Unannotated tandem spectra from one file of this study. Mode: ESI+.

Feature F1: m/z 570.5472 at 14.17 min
57.0702 = 7.4%
71.0856 = 6.9%
81.0698 = 8.2%
95.0858 = 5.9%
109.1012 = 9.9%
123.1170 = 6.8%
197.7879 = 6.4%
225.2211 = 6.8%
366.1465 = 6.0%
570.5475 = 100.0%

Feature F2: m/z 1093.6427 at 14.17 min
108.8624 = 3.5%
142.9481 = 14.3%
164.9299 = 100.0%
244.8962 = 29.2%
262.9067 = 88.5%
345.0499 = 4.1%
578.8083 = 5.2%
644.6451 = 4.6%
853.7278 = 26.9%
912.4156 = 4.4%

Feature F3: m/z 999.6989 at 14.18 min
78.8810 = 3.0%
142.9484 = 100.0%
195.0350 = 4.5%
424.4326 = 4.3%
879.7430 = 52.2%

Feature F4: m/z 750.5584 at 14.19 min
88.1122 = 100.0%
119.8625 = 2.3%
223.0765 = 2.7%
233.2280 = 2.7%
311.1683 = 2.6%
362.7141 = 2.4%
429.8221 = 2.5%
542.1645 = 3.0%
547.3356 = 2.3%
732.7465 = 3.6%

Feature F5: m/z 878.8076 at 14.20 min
74.0966 = 100.0%
575.5038 = 20.5%
576.5029 = 6.4%
577.5068 = 26.3%
578.5120 = 34.6%
579.5149 = 17.2%
597.4860 = 22.3%
606.5453 = 14.0%
607.5488 = 14.2%
625.5184 = 7.0%

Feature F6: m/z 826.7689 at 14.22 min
110.0145 = 22.7%
252.0658 = 31.5%
317.9909 = 24.9%
546.3962 = 32.0%
549.4875 = 52.6%
551.4958 = 100.0%
552.4976 = 46.5%
553.5060 = 47.7%
571.4660 = 91.4%
786.3344 = 28.1%

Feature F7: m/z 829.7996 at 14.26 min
109.1012 = 9.8%
490.0945 = 10.2%
523.4682 = 42.8%
544.3600 = 11.0%
551.4958 = 12.1%
570.5464 = 100.0%
737.6542 = 11.0%

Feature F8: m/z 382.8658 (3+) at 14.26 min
142.9480 = 8.8%
164.9301 = 68.7%
244.8966 = 6.3%
262.9071 = 16.8%
266.8784 = 45.6%
284.8889 = 100.0%
346.8449 = 3.7%
364.8567 = 4.7%
382.8643 = 3.5%

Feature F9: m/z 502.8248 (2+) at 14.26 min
88.1122 = 15.6%
91.3665 = 8.7%
164.9301 = 25.5%
262.9054 = 3.0%
266.8786 = 21.9%
284.8891 = 60.5%
306.8723 = 13.2%
368.8277 = 22.6%
386.8374 = 100.0%
404.8478 = 75.8%

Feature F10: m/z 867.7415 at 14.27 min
73.0295 = 3.0%
88.1124 = 3.5%
115.9646 = 3.3%
177.9365 = 3.2%
585.4851 = 14.0%
867.7417 = 100.0%

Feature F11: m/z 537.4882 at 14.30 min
71.0857 = 9.1%
81.0703 = 8.9%
83.0852 = 9.4%
85.1011 = 9.5%
95.0857 = 16.8%
109.1014 = 9.5%
417.3301 = 10.7%
473.9791 = 9.1%
524.0746 = 10.2%
537.4860 = 100.0%

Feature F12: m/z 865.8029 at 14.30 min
94.9674 = 45.2%
117.0914 = 48.6%
138.1002 = 52.2%
177.1003 = 53.1%
416.1690 = 51.3%
565.5107 = 100.0%
578.5209 = 63.6%
682.7852 = 63.1%

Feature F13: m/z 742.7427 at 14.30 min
65.0931 = 5.7%
155.0864 = 5.9%
261.2143 = 5.7%
408.8171 = 8.4%
510.7665 = 38.5%
528.7783 = 100.0%
546.7886 = 70.9%
608.7468 = 6.9%

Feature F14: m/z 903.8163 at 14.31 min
204.0573 = 23.3%
601.5076 = 26.5%
603.5261 = 41.3%
604.5336 = 100.0%
638.5281 = 30.7%

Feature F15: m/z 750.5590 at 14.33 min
59.0495 = 2.1%
88.1122 = 100.0%
166.0683 = 2.8%
270.2461 = 2.2%

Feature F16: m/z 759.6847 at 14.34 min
103.0754 = 5.8%
132.0256 = 5.4%
195.7737 = 4.9%
260.2176 = 5.4%
759.6860 = 100.0%

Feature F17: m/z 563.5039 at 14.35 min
57.0702 = 14.1%
71.0858 = 14.4%
81.0704 = 16.1%
83.0858 = 11.8%
95.0854 = 19.2%
97.1012 = 15.4%
121.1015 = 11.1%
124.9131 = 11.9%
435.8607 = 11.2%
563.4998 = 100.0%

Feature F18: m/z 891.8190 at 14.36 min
126.0328 = 57.2%
213.1777 = 65.9%
236.2495 = 73.5%
411.7754 = 61.6%
469.7286 = 63.3%
508.5984 = 74.1%
560.7424 = 70.7%
591.5263 = 100.0%
716.9056 = 72.2%

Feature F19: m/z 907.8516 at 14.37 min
77.9092 = 2.7%
88.1122 = 100.0%
89.1155 = 5.7%
211.8997 = 2.9%
467.3142 = 2.5%
623.8135 = 2.9%
650.5203 = 2.9%
778.9868 = 3.2%
781.7402 = 2.7%
826.8163 = 2.9%

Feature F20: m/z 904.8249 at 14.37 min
88.1122 = 100.0%
141.9749 = 87.1%
161.9137 = 82.1%
172.1397 = 76.3%
197.7881 = 96.3%
245.1289 = 96.4%
352.9138 = 81.3%
467.2083 = 77.4%
610.8456 = 99.5%
612.0988 = 98.9%

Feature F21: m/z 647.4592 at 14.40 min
116.0687 = 2.1%
277.0356 = 2.4%
441.2938 = 3.8%
647.4591 = 100.0%

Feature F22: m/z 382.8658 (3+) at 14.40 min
142.9480 = 9.9%
164.9301 = 64.0%
244.8966 = 5.7%
262.9069 = 16.9%
266.8782 = 41.3%
284.8889 = 100.0%
346.8460 = 4.0%
364.8564 = 5.1%
382.8652 = 2.9%

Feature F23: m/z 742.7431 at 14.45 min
59.0495 = 6.6%
78.9875 = 7.7%
150.8279 = 7.4%
426.8273 = 8.9%
476.9352 = 8.7%
510.7676 = 61.2%
528.7766 = 100.0%
546.7897 = 81.1%
608.7471 = 9.8%

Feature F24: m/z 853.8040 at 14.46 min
94.0607 = 76.0%
196.8957 = 73.5%
256.9330 = 93.7%
319.3283 = 75.3%
579.5237 = 91.5%
580.5325 = 100.0%

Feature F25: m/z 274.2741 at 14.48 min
60.8937 = 0.7%
88.0750 = 0.8%
226.2481 = 0.9%
256.2624 = 1.5%
274.2741 = 100.0%

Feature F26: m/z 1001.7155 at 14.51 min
124.9371 = 2.1%
142.9483 = 100.0%
599.4994 = 3.6%
881.7581 = 44.9%

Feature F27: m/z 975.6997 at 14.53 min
88.1123 = 30.3%
89.1153 = 4.6%
124.9372 = 3.4%
142.9483 = 100.0%
366.0459 = 2.3%
641.9463 = 2.9%
855.7418 = 35.3%

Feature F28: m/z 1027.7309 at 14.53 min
124.9377 = 4.1%
142.9483 = 100.0%
538.9061 = 3.6%
625.5110 = 4.3%
907.7737 = 64.6%

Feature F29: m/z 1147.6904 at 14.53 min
164.9299 = 100.0%
175.8183 = 7.8%
244.8973 = 38.8%
258.1515 = 8.9%
262.9066 = 97.4%
269.7299 = 9.0%
301.0142 = 7.1%
307.8747 = 7.1%
907.7661 = 36.7%
1139.6230 = 10.8%

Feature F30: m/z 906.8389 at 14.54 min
74.0966 = 100.0%
95.0858 = 2.7%
265.2519 = 2.6%
266.2554 = 3.2%
603.5308 = 12.0%
604.5358 = 14.7%
605.5424 = 42.1%
606.5444 = 52.6%
607.5472 = 24.7%
625.5188 = 21.2%

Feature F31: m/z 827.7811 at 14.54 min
71.0858 = 7.4%
109.1014 = 4.4%
525.4773 = 9.4%
526.4847 = 4.2%
551.5043 = 11.0%
552.5082 = 51.4%
553.5104 = 100.0%
554.5143 = 66.8%
581.5403 = 6.9%
582.5413 = 8.1%

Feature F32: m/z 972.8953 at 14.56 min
88.1122 = 100.0%

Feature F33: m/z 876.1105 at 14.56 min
81.0701 = 4.0%
83.0857 = 4.4%
95.0856 = 6.8%
97.1014 = 4.2%
109.1012 = 4.7%
239.2371 = 4.0%
265.2526 = 8.1%
577.5197 = 100.0%
603.5352 = 42.6%
605.5514 = 4.6%

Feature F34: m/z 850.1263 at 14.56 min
81.0700 = 4.4%
83.0856 = 4.7%
95.0856 = 6.4%
109.1013 = 4.8%
239.2368 = 7.7%
265.2526 = 4.4%
549.4883 = 9.1%
551.5039 = 57.1%
577.5195 = 100.0%
579.5347 = 5.1%

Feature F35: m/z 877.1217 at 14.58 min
81.0687 = 4.5%
95.0841 = 7.2%
109.0997 = 4.8%
265.2528 = 8.5%
575.5040 = 6.0%
577.5197 = 100.0%
578.5226 = 15.4%
603.5353 = 40.4%
604.5390 = 6.4%
605.5500 = 7.7%

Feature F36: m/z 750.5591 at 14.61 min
59.0496 = 2.4%
88.1122 = 100.0%
543.5270 = 2.3%
599.8620 = 2.4%
635.5822 = 2.3%

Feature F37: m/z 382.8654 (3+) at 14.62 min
142.9480 = 7.3%
164.9301 = 71.1%
244.8960 = 6.0%
262.9068 = 17.5%
266.8783 = 44.3%
284.8889 = 100.0%
346.8443 = 3.4%
364.8559 = 5.6%
382.8650 = 2.2%

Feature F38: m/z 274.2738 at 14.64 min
117.0559 = 0.8%
148.4606 = 1.1%
193.1404 = 0.8%
274.2740 = 100.0%

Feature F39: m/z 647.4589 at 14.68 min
69.0472 = 3.4%
82.0766 = 3.2%
105.0225 = 2.7%
146.1388 = 3.3%
258.1345 = 3.2%
441.2935 = 4.2%
456.3034 = 3.4%
472.4651 = 3.8%
540.3800 = 3.8%
647.4583 = 100.0%

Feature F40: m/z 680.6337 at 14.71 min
73.0982 = 2.8%
233.1842 = 3.5%
312.2888 = 47.5%
444.1826 = 3.6%
680.6323 = 100.0%

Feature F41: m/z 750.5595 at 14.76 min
88.1123 = 100.0%
121.1566 = 2.1%

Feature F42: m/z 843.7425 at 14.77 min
71.0856 = 10.7%
121.9897 = 10.1%
289.7781 = 11.9%
356.8193 = 9.7%
602.0109 = 10.4%
740.9525 = 11.2%
843.7392 = 100.0%

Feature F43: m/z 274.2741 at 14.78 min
52.9114 = 1.0%
113.1691 = 1.0%
179.8159 = 1.0%
271.5026 = 1.0%
274.2743 = 100.0%

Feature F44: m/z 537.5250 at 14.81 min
57.0338 = 25.9%
57.0703 = 88.4%
71.0859 = 100.0%
85.1014 = 72.5%
179.0851 = 13.3%
252.1257 = 12.8%
537.5182 = 72.1%

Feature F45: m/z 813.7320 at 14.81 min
59.0494 = 12.9%
99.9322 = 12.4%
116.9778 = 13.0%
184.0771 = 13.1%
279.9288 = 12.6%
295.8329 = 13.0%
417.0886 = 15.0%
813.7344 = 100.0%

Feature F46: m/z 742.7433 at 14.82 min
59.0494 = 6.5%
408.8208 = 7.7%
426.8321 = 9.0%
448.8099 = 6.7%
506.7980 = 7.6%
510.7666 = 35.8%
528.7772 = 100.0%
528.8488 = 9.1%
546.7892 = 58.9%
640.5365 = 7.3%

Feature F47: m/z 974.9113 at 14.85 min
88.1122 = 100.0%
91.3669 = 2.5%

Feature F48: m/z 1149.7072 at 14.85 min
86.0143 = 3.5%
147.9927 = 4.7%
164.9303 = 100.0%
244.8960 = 31.1%
262.9073 = 82.3%
322.0004 = 4.4%
409.7135 = 4.2%
638.6161 = 6.1%
816.3300 = 5.2%
909.7953 = 33.3%

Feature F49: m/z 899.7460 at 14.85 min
70.2754 = 22.7%
74.5264 = 25.2%
84.2841 = 22.2%
92.0882 = 23.1%
93.8008 = 22.1%
99.7591 = 21.3%
142.2772 = 22.7%
342.4561 = 25.1%
343.2915 = 28.2%
899.7365 = 100.0%

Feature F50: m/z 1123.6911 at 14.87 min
142.9484 = 7.3%
164.9302 = 100.0%
244.8972 = 37.8%
262.9070 = 95.8%
357.7707 = 4.3%
409.8864 = 4.2%
560.5512 = 4.4%
780.1974 = 5.3%
834.9344 = 4.8%
883.7587 = 24.6%

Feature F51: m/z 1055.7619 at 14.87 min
134.9805 = 10.1%
142.9481 = 100.0%
163.8079 = 12.5%
195.0365 = 11.9%
217.9968 = 9.2%
383.6516 = 10.9%
519.8204 = 9.3%
632.8878 = 10.3%
935.8102 = 65.2%
1032.1395 = 10.5%

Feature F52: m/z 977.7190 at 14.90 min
88.1123 = 63.7%
89.1154 = 9.7%
121.0624 = 6.6%
142.9484 = 100.0%
158.1251 = 5.1%
182.8448 = 5.1%
422.2567 = 6.0%
540.3237 = 7.7%
653.9222 = 6.4%
857.7514 = 23.5%

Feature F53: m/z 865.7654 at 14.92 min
425.1700 = 2.9%
549.8436 = 3.7%
820.8123 = 3.5%
865.7631 = 100.0%

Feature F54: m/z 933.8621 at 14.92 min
180.1216 = 23.1%
276.9948 = 22.0%
472.0358 = 22.2%
540.0168 = 28.3%
605.5395 = 34.5%
606.5438 = 39.1%
620.0816 = 24.6%
632.5720 = 45.8%
633.5703 = 92.7%
634.5768 = 100.0%

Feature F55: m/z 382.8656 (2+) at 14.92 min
142.9482 = 12.9%
164.9302 = 92.2%
244.8966 = 9.6%
262.9069 = 17.4%
266.8784 = 55.4%
284.8890 = 100.0%
346.8455 = 3.2%
364.8539 = 5.2%

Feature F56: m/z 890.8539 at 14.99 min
65.0659 = 73.8%
88.0812 = 64.7%
90.9855 = 53.7%
208.2000 = 91.3%
234.7662 = 71.6%
385.9626 = 72.2%
406.1517 = 72.9%
591.5417 = 100.0%

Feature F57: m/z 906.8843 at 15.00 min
71.0858 = 2.0%
88.1122 = 100.0%
604.5374 = 2.4%
605.5400 = 5.3%
606.5549 = 7.7%
607.5537 = 6.4%
633.5740 = 2.1%

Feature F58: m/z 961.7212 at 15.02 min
124.9384 = 3.0%
142.9483 = 100.0%
280.2050 = 3.3%
524.3330 = 3.4%
838.1901 = 3.2%
841.7633 = 22.8%

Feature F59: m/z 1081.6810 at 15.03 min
164.9302 = 81.2%
244.8962 = 38.7%
262.9076 = 100.0%
273.1888 = 8.6%
319.3317 = 9.4%
322.9961 = 9.2%
473.4541 = 9.3%
559.8581 = 8.8%
837.4766 = 9.0%
841.7527 = 14.8%

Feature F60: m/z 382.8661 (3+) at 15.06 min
91.3745 = 2.9%
142.9482 = 10.8%
164.9302 = 68.8%
244.8963 = 6.2%
262.9071 = 16.6%
266.8784 = 41.2%
284.8891 = 100.0%
346.8458 = 4.0%
364.8557 = 4.4%
382.8656 = 2.9%

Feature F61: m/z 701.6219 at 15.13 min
59.0497 = 37.3%
96.0147 = 26.5%
143.0162 = 44.0%
288.7424 = 29.5%
317.8385 = 29.6%
333.2747 = 39.1%
381.0770 = 29.0%
506.4899 = 33.6%
628.9170 = 31.5%
701.6201 = 100.0%

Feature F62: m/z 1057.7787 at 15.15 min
142.9482 = 100.0%
466.4108 = 8.3%
524.7681 = 8.3%
617.2010 = 8.1%
631.6655 = 7.5%
654.7960 = 8.1%
937.8230 = 53.7%

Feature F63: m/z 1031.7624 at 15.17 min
88.1123 = 21.0%
99.9656 = 5.6%
101.9071 = 5.3%
142.9482 = 100.0%
911.8021 = 61.1%

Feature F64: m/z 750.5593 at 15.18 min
88.1122 = 100.0%
91.3741 = 10.8%
95.2121 = 2.3%

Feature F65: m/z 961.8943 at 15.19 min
88.1119 = 51.5%
146.9682 = 49.5%
150.8060 = 53.2%
272.8775 = 44.1%
411.9181 = 60.6%
580.8408 = 57.7%
584.3114 = 48.0%
605.5376 = 63.8%
661.5967 = 100.0%
662.6041 = 64.1%

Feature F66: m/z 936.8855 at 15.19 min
74.0966 = 100.0%
552.3012 = 20.9%
559.3928 = 24.8%
620.9449 = 23.2%

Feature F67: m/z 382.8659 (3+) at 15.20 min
142.9484 = 9.5%
164.9302 = 69.0%
244.8962 = 7.8%
262.9070 = 16.2%
266.8785 = 45.8%
284.8891 = 100.0%
346.8446 = 3.9%
364.8560 = 4.2%
382.8661 = 2.7%

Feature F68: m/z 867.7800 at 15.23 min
74.0087 = 4.1%
92.0419 = 5.1%
117.8389 = 4.6%
156.1193 = 4.4%
184.8319 = 5.1%
352.2402 = 4.9%
515.0895 = 6.0%
867.7788 = 100.0%

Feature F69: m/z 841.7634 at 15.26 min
67.0966 = 9.6%
87.9103 = 9.8%
91.0833 = 8.8%
126.8362 = 8.3%
177.0871 = 8.5%
198.8721 = 9.4%
259.9735 = 9.0%
403.3179 = 11.0%
547.6395 = 10.0%
841.7609 = 100.0%

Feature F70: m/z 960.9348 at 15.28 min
88.1122 = 100.0%
121.1080 = 2.4%
161.0623 = 2.6%
555.9351 = 2.9%
772.6659 = 3.4%
915.7681 = 2.9%

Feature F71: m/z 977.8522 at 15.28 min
88.1122 = 9.1%
90.9475 = 5.7%
141.8399 = 6.0%
238.9041 = 5.9%
265.0058 = 6.5%
395.7971 = 6.2%
435.9443 = 5.8%
616.3851 = 6.6%
936.0682 = 7.4%
977.8514 = 100.0%

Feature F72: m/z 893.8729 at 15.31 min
85.0280 = 67.6%
166.1012 = 64.1%
184.8310 = 83.2%
185.0524 = 76.7%
204.9053 = 79.4%
717.7949 = 89.3%
884.7015 = 94.1%
890.8740 = 100.0%

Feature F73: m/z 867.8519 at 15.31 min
71.0858 = 100.0%
77.9678 = 43.8%
80.0812 = 51.4%
87.9384 = 48.2%
148.9020 = 43.1%
478.6967 = 47.7%
488.9952 = 48.4%
593.5760 = 61.4%
594.5823 = 56.1%
648.3410 = 53.0%

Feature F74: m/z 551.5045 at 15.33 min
71.0858 = 22.5%
83.0861 = 14.2%
84.0368 = 11.0%
85.1014 = 15.4%
95.0856 = 14.0%
109.1018 = 20.6%
115.0586 = 11.8%
184.0695 = 11.2%
239.2360 = 13.5%
551.5044 = 100.0%

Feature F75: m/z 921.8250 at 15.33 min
74.0966 = 21.7%
221.0410 = 5.4%
282.3067 = 5.9%
421.4332 = 6.3%
525.2313 = 5.5%
620.5721 = 7.1%
648.5911 = 6.6%
704.6821 = 5.2%
921.8230 = 100.0%

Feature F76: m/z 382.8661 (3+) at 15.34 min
142.9483 = 8.8%
164.9302 = 71.3%
244.8961 = 6.6%
262.9072 = 19.8%
266.8785 = 46.0%
284.8891 = 100.0%
346.8448 = 3.7%
364.8549 = 6.5%

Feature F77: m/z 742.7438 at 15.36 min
64.0748 = 5.6%
140.0883 = 5.2%
408.8218 = 5.9%
426.8288 = 19.8%
448.8164 = 7.2%
488.7865 = 6.8%
510.7662 = 36.1%
528.7779 = 100.0%
546.7878 = 71.0%
626.7641 = 8.0%

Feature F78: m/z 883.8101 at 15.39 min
64.5425 = 4.6%
69.2170 = 4.3%
75.3781 = 4.6%
75.8221 = 5.2%
82.1988 = 5.2%
101.2699 = 4.8%
178.2816 = 5.3%
541.1469 = 5.9%
883.8051 = 100.0%

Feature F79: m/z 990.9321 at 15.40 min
74.0965 = 100.0%
110.9350 = 45.2%
146.0837 = 43.8%
187.9574 = 40.6%
342.3860 = 61.9%
445.9328 = 62.2%

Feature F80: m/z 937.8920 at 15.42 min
71.0859 = 47.0%
87.9036 = 38.9%
111.8930 = 38.8%
173.7881 = 48.5%
501.5993 = 42.5%
553.5118 = 54.8%
663.6181 = 86.0%
664.6214 = 100.0%
731.7084 = 52.7%

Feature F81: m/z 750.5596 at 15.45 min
88.1122 = 100.0%
369.3510 = 3.4%
428.4604 = 2.5%
463.6868 = 2.1%
515.9191 = 2.2%
704.6639 = 2.5%
729.6357 = 2.7%

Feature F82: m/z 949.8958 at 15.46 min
88.1119 = 91.4%
117.0911 = 79.4%
164.8317 = 63.2%
298.8011 = 81.8%
592.9543 = 72.1%
662.6179 = 77.1%
676.6288 = 100.0%

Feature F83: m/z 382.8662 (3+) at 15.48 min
142.9480 = 9.0%
164.9300 = 68.6%
244.8958 = 5.7%
262.9067 = 18.1%
266.8782 = 41.5%
284.8888 = 100.0%
346.8441 = 3.6%
364.8553 = 5.5%
382.8634 = 2.2%

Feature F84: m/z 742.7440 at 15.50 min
52.9597 = 3.6%
59.0492 = 3.8%
283.8610 = 5.6%
426.8258 = 6.7%
448.8144 = 6.6%
510.7715 = 42.1%
528.7776 = 100.0%
546.7875 = 69.6%

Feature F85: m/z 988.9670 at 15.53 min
70.8198 = 3.4%
76.4390 = 3.8%
81.1932 = 3.6%
88.1122 = 100.0%
106.1302 = 4.1%
117.7188 = 3.5%
141.4964 = 4.0%
286.7579 = 4.8%
443.5474 = 5.3%

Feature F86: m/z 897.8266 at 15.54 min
99.9198 = 1.2%
141.0090 = 1.5%
727.3765 = 1.7%
897.8257 = 100.0%

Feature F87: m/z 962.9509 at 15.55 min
67.0172 = 2.3%
88.1122 = 100.0%
200.9305 = 3.1%
333.7678 = 3.3%
359.0797 = 2.9%
420.1017 = 2.8%
602.4568 = 3.2%

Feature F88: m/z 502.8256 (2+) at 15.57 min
88.1121 = 18.7%
91.3678 = 2.3%
164.9298 = 22.9%
266.8777 = 18.2%
284.8889 = 60.9%
306.8704 = 15.1%
368.8268 = 20.5%
382.8666 = 4.2%
386.8371 = 100.0%
404.8479 = 71.5%

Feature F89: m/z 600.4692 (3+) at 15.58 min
133.0859 = 23.2%
177.1121 = 15.0%
284.8879 = 5.5%
386.8363 = 30.7%
404.8476 = 100.0%
415.2540 = 46.0%
600.4738 = 12.1%
704.5887 = 3.0%
1612.1593 = 3.7%
1647.7677 = 3.2%

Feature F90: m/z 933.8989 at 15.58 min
68.1359 = 77.6%
100.6606 = 93.0%
102.9621 = 91.7%
121.2649 = 87.8%
131.1991 = 84.3%
133.8172 = 87.3%
159.2679 = 99.3%
331.6022 = 95.7%
691.9595 = 100.0%

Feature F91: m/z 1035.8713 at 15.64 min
88.1122 = 100.0%
89.0809 = 53.0%
97.0523 = 53.6%
684.9156 = 67.1%
765.0505 = 66.0%
1035.8644 = 80.0%

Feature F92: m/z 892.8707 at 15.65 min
62.0168 = 73.1%
76.9204 = 75.1%
98.9740 = 89.5%
103.0544 = 85.9%
153.1021 = 79.0%
235.1713 = 100.0%
451.5499 = 95.8%
808.2668 = 95.1%

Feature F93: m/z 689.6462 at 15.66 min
71.0858 = 20.4%
89.0601 = 27.5%
94.8623 = 18.8%
133.0859 = 28.7%
152.9004 = 22.0%
177.1247 = 21.3%
333.0054 = 22.8%
551.0452 = 26.3%
689.6440 = 100.0%

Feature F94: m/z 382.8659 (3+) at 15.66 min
142.9483 = 8.2%
164.9302 = 70.6%
244.8963 = 5.8%
262.9073 = 17.1%
266.8785 = 45.4%
284.8892 = 100.0%
346.8439 = 3.2%
364.8539 = 4.6%
382.8653 = 3.6%

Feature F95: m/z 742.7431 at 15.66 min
322.2640 = 6.4%
408.8187 = 6.4%
426.8257 = 10.5%
492.7565 = 6.6%
506.7975 = 7.2%
510.7659 = 31.1%
528.7786 = 100.0%
546.7874 = 66.1%
623.7491 = 5.7%
664.1555 = 6.4%

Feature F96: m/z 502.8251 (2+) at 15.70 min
88.1123 = 21.8%
91.3748 = 8.1%
164.9301 = 23.6%
266.8786 = 19.6%
284.8890 = 58.2%
306.8726 = 12.0%
368.8263 = 24.2%
382.8665 = 4.9%
386.8373 = 100.0%
404.8480 = 73.6%

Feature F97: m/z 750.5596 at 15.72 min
88.1121 = 100.0%
674.5529 = 2.1%

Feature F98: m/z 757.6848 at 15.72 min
52.8133 = 8.1%
53.4692 = 8.6%
81.1648 = 10.4%
86.3484 = 9.5%
116.5811 = 10.6%
135.1227 = 10.3%
389.3406 = 20.8%
757.6799 = 100.0%

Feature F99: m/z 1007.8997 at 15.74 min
87.9066 = 6.5%
88.1122 = 24.2%
106.8740 = 5.7%
323.9220 = 5.8%
1007.8967 = 100.0%

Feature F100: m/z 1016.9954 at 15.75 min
88.1122 = 100.0%
124.5609 = 3.4%
154.3544 = 3.0%
744.0172 = 4.1%

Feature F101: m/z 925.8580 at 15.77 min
66.1719 = 2.4%
66.7312 = 2.5%
67.1068 = 2.4%
91.3671 = 4.3%
91.6160 = 2.8%
143.2737 = 2.6%
193.7153 = 2.8%
925.8564 = 100.0%

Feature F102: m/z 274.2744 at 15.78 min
115.9338 = 0.8%
274.2742 = 100.0%

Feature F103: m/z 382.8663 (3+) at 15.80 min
142.9483 = 8.1%
164.9302 = 63.5%
244.8961 = 5.9%
262.9067 = 15.3%
266.8784 = 41.1%
284.8891 = 100.0%
346.8451 = 4.1%
364.8571 = 4.5%
382.8668 = 3.0%

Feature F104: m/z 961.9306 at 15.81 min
68.1659 = 61.5%
106.8777 = 73.1%
509.5449 = 84.1%
642.2658 = 100.0%

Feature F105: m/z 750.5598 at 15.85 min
88.1122 = 100.0%
134.8407 = 2.2%
249.9995 = 2.2%
469.4638 = 2.5%
647.2122 = 2.2%
653.6791 = 2.3%

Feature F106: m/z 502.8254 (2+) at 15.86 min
88.1122 = 22.9%
164.9300 = 28.5%
266.8776 = 20.1%
284.8889 = 60.4%
306.8703 = 15.7%
368.8264 = 24.5%
382.8664 = 5.6%
386.8375 = 100.0%
404.8479 = 75.0%

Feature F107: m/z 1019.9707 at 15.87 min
95.9245 = 26.6%
124.1518 = 22.9%
152.8612 = 24.5%
375.7176 = 28.8%
579.5277 = 50.3%
608.5477 = 27.9%
718.6683 = 30.0%
719.6797 = 100.0%
720.6883 = 94.6%

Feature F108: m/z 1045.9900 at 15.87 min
90.8655 = 61.8%
373.0378 = 60.7%
460.8294 = 64.6%
500.5483 = 60.3%
523.9091 = 69.9%
640.0643 = 59.3%
703.1588 = 64.6%
744.6968 = 100.0%
745.6974 = 76.9%
814.3512 = 59.6%

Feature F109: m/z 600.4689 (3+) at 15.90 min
133.0860 = 26.3%
164.9307 = 3.1%
177.1119 = 10.5%
221.1388 = 4.0%
284.8885 = 5.5%
386.8369 = 26.8%
404.8479 = 100.0%
415.2547 = 52.0%
600.4740 = 15.2%
631.9689 = 2.4%

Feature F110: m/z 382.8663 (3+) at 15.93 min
142.9483 = 8.5%
164.9302 = 66.8%
244.8962 = 5.9%
262.9072 = 17.1%
266.8785 = 43.1%
284.8891 = 100.0%
346.8456 = 4.0%
364.8559 = 5.2%
382.8659 = 2.6%

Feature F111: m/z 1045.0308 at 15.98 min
88.1121 = 100.0%
135.8261 = 6.7%
229.1294 = 7.1%
359.3269 = 8.0%
542.0308 = 7.7%
843.2422 = 7.7%
965.2097 = 8.5%

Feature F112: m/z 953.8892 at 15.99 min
71.9010 = 2.2%
192.0909 = 2.4%
271.2337 = 2.6%
768.9664 = 3.0%
953.8871 = 100.0%

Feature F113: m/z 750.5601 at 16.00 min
88.1122 = 100.0%
147.0173 = 2.2%
536.7048 = 2.1%
685.1969 = 2.1%

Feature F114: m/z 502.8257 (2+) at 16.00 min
88.1123 = 20.8%
164.9303 = 26.1%
266.8776 = 14.8%
284.8889 = 63.4%
288.8583 = 2.9%
306.8714 = 12.5%
368.8269 = 22.3%
382.8657 = 5.4%
386.8371 = 100.0%
404.8480 = 84.5%

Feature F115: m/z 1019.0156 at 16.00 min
88.1122 = 100.0%
453.4657 = 5.3%
539.8912 = 4.2%
709.0800 = 4.5%
736.7451 = 4.9%
855.6523 = 5.1%

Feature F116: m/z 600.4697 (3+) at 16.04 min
133.0861 = 19.3%
177.1120 = 11.6%
284.8889 = 10.2%
368.8279 = 2.9%
371.2263 = 3.7%
386.8377 = 29.2%
404.8478 = 100.0%
415.2550 = 41.4%
600.4699 = 13.2%
750.5517 = 2.7%

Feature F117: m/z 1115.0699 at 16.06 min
88.1123 = 100.0%
104.0954 = 4.6%
114.9688 = 4.4%
430.8871 = 5.2%
590.0769 = 4.9%

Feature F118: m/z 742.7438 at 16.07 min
353.1105 = 6.2%
360.2639 = 5.3%
408.8212 = 7.2%
426.8276 = 9.1%
448.8098 = 16.6%
510.7663 = 43.4%
528.7776 = 100.0%
542.5226 = 6.3%
546.7882 = 64.6%
697.8199 = 7.1%

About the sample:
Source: Homo sapiens
Mass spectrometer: Thermo Q Exactive Orbitrap
Extract: butanol-methanol 1:1
Genotype: wild type control
Strain: 22Rv1
Material: prostate cancer cells
Sample: chromatography: Reversed phase; Acquity CSH C18 (100 x 2.1mm, 1.7um); condition: 22rv1_CTL
Data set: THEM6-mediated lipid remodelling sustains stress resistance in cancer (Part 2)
